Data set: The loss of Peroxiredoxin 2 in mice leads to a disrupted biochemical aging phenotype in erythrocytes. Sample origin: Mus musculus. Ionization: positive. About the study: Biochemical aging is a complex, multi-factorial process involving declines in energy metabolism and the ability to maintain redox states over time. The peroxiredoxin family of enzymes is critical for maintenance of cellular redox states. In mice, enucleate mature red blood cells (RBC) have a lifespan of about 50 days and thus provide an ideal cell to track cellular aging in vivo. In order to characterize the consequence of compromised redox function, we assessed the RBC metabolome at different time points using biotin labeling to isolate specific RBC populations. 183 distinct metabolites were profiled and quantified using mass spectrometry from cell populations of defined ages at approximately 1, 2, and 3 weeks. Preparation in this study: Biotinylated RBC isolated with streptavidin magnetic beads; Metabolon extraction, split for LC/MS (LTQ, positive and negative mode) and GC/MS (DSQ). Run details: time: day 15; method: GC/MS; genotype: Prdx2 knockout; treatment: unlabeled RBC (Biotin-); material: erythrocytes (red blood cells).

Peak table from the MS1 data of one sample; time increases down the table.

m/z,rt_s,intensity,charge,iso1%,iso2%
55.2,399,7.1e4,-,-,-
467.2,399,6.4e4,-,-,-
267.0,399,6.9e4,-,-,-
206.4,401,6.8e4,-,-,-
76.0,402,8.8e4,-,-,-
281.2,402,6.7e4,-,-,-
68.6,403,7.5e4,-,-,-
282.3,405,7.7e4,-,-,-
148.1,405,1.7e5,-,-,-
186.2,405,7.8e4,-,-,-
191.1,405,3.0e5,-,-,-
410.2,405,2.3e5,1,38,-
211.1,405,1.8e5,-,-,-
146.2,405,1.4e5,-,-,-
225.1,405,1.3e5,-,-,-
205.1,405,1.2e5,-,-,-
282.1,405,9.8e4,-,-,-
249.0,405,9.2e4,-,-,-
321.9,405,8.0e4,-,-,-
229.1,405,6.8e4,1,16,-
204.4,405,6.7e4,-,-,-
279.0,406,2.3e5,-,-,-
221.2,406,1.7e5,1,15,12
151.1,406,1.7e5,-,-,-
294.3,406,1.5e5,-,-,-
192.1,406,1.3e5,-,-,-
301.2,406,8.6e4,-,-,-
144.2,406,6.9e4,-,-,-
297.0,406,8.5e4,-,-,-
58.1,406,7.0e4,-,-,-
133.1,406,1.0e5,-,-,-
248.1,406,1.1e5,-,-,-
168.1,407,3.0e5,1,14,16
206.0,407,2.8e5,-,-,-
279.2,407,1.7e5,-,-,-
193.0,407,1.2e5,-,-,-
322.2,407,8.8e4,-,-,-
280.2,407,8.2e4,-,-,-
278.6,407,7.8e4,-,-,-
298.0,407,7.5e4,-,-,-
283.0,407,7.4e4,-,-,-
131.0,407,7.2e4,-,-,-
281.1,407,2.7e5,-,-,-
100.1,407,1.6e5,1,9,14
71.3,407,1.3e5,-,-,-
59.1,407,9.8e4,-,-,-
149.2,407,8.5e4,-,-,-
146.0,407,8.3e4,-,-,-
186.2,407,6.5e4,-,-,-
70.1,407,1.0e5,-,-,-
56.1,407,7.6e4,-,-,-
76.6,407,8.8e4,-,-,-
95.9,408,6.3e4,-,-,-
86.2,409,2.4e5,1,13,-
66.1,409,7.8e4,-,-,-
85.8,410,1.3e5,-,-,-
188.3,410,6.7e4,-,-,-
146.4,410,1.7e5,-,-,-
245.0,411,1.2e5,-,-,-
133.2,411,8.0e4,-,-,-
72.2,412,1.0e5,-,-,-
221.1,412,8.5e4,-,-,-
267.1,412,7.5e4,-,-,-
76.5,413,9.8e4,-,-,-
148.8,413,6.5e4,-,-,-
209.1,414,8.2e4,-,-,-
216.2,415,2.0e5,-,-,-
279.3,415,1.8e5,-,-,-
191.1,415,1.2e5,-,-,-
221.2,415,1.1e5,-,-,-
174.2,415,1.0e5,-,-,-
99.2,415,8.6e4,-,-,-
133.2,415,2.9e5,-,-,-
101.2,415,2.0e5,-,-,-
146.4,415,1.9e5,-,-,-
114.1,415,1.9e5,-,-,-
189.1,415,1.7e5,-,-,-
132.1,415,1.7e5,-,-,-
117.1,415,1.6e5,-,-,-
115.1,415,1.6e5,-,-,-
306.3,415,1.5e5,1,28,-
202.0,415,1.4e5,-,-,-
190.1,415,1.1e5,-,-,-
201.1,415,1.1e5,-,-,-
102.2,415,9.5e4,-,-,-
163.2,415,8.2e4,-,-,-
120.1,415,6.6e4,-,-,-
130.2,415,6.5e4,-,-,-
280.5,415,6.4e4,-,-,-
113.1,415,3.1e5,-,-,-
132.9,415,3.0e5,1,18,10
59.1,415,2.6e5,-,-,-
239.8,415,2.0e5,-,-,-
131.2,415,1.7e5,-,-,-
58.1,415,1.6e5,-,-,-
277.8,415,1.2e5,-,-,-
85.4,415,1.1e5,-,-,-
70.0,415,9.9e4,-,-,-
60.3,415,8.9e4,-,-,-
103.1,415,8.6e4,-,-,-
145.3,415,8.6e4,-,-,-
71.0,415,8.2e4,-,-,-
129.2,415,8.0e4,-,-,-
55.1,415,7.9e4,-,-,-
158.2,415,7.8e4,-,-,-
172.0,415,6.4e4,-,-,-
170.2,415,6.3e4,-,-,-
240.3,415,1.9e5,-,-,-
182.2,415,1.5e5,1,16,-
86.1,415,1.4e5,-,-,-
167.1,415,1.3e5,-,-,-
98.1,415,1.3e5,-,-,-
181.3,415,1.1e5,-,-,-
61.1,415,1.1e5,-,-,-
96.0,415,8.3e4,-,-,-
187.1,415,7.3e4,-,-,-
169.2,415,7.1e4,-,-,-
127.7,415,7.0e4,-,-,-
84.1,415,7.0e4,-,-,-
239.1,416,1.2e5,-,-,-
213.1,416,1.0e5,-,-,-
215.3,417,8.3e4,-,-,-
117.1,417,9.7e4,-,-,-
146.2,417,7.4e4,-,-,-
129.1,417,6.3e4,-,-,-
221.1,418,9.6e4,-,-,-
193.2,419,6.7e4,-,-,-
131.2,419,8.4e4,-,-,-
190.6,419,6.9e4,-,-,-
192.2,420,7.3e4,-,-,-
86.2,421,6.3e4,-,-,-
299.2,422,6.6e4,-,-,-
209.2,422,1.1e5,-,-,-
281.0,422,7.8e4,-,-,-
216.3,422,2.6e5,1,24,-
58.1,422,2.1e5,-,-,-
126.1,422,1.6e5,-,-,-
172.2,422,1.3e5,-,-,-
98.2,422,9.4e4,-,-,-
117.1,423,1.7e5,1,8,-
100.2,423,1.2e5,-,-,-
130.1,423,7.8e4,-,-,-
59.1,423,6.6e4,-,-,-
116.2,423,7.6e4,-,-,-
86.2,423,8.6e4,-,-,-
208.7,424,6.7e4,-,-,-
78.2,425,6.3e4,-,-,-
99.0,425,7.5e4,-,-,-
69.1,425,1.4e5,-,-,-
149.1,426,7.5e4,-,-,-
56.1,426,1.9e5,-,-,-
296.2,426,1.2e5,-,-,-
111.3,426,1.1e5,-,-,-
68.2,426,7.7e4,-,-,-
120.1,426,7.2e4,-,-,-
98.1,426,6.7e4,-,-,-
77.1,426,2.5e5,-,-,-
208.2,426,1.0e5,-,-,-
148.0,427,1.0e5,-,-,-
291.2,427,1.8e5,-,-,-
101.1,427,1.7e5,-,-,-
221.2,427,1.4e5,-,-,-
59.1,427,9.9e4,1,11,-
202.3,427,9.4e4,-,-,-
128.1,427,9.4e4,-,-,-
117.6,427,8.2e4,-,-,-
71.1,427,7.5e4,-,-,-
100.1,427,7.0e4,-,-,-
116.1,427,6.7e4,-,-,-
203.0,427,6.3e4,-,-,-
132.2,427,6.3e4,-,-,-
220.4,427,1.3e5,-,-,-
292.2,427,1.3e5,-,-,-
57.1,427,1.1e5,-,-,-
209.1,427,1.0e5,-,-,-
131.1,427,9.8e4,-,-,-
66.1,427,6.3e4,-,-,-
281.1,427,1.1e5,-,-,-
58.0,427,1.0e5,-,-,-
76.1,427,7.0e4,-,-,-
267.2,427,6.3e4,-,-,-
71.9,428,1.1e5,-,-,-
133.2,428,1.0e5,-,-,-
281.4,428,8.8e4,-,-,-
205.7,429,8.4e4,-,-,-
192.1,430,6.4e4,-,-,-
146.3,431,1.1e5,-,-,-
191.1,431,1.0e5,-,-,-
311.2,431,7.3e4,-,-,-
149.2,432,8.8e4,-,-,-
77.5,432,6.5e4,-,-,-
86.2,432,2.3e5,1,14,-
85.7,432,6.5e4,-,-,-
281.2,433,1.2e5,-,-,-
267.4,434,6.5e4,-,-,-
96.1,435,7.6e4,-,-,-
68.2,435,6.5e4,-,-,-
282.2,435,1.7e5,-,-,-
267.0,435,1.3e5,-,-,-
283.3,435,7.8e4,1,31,-
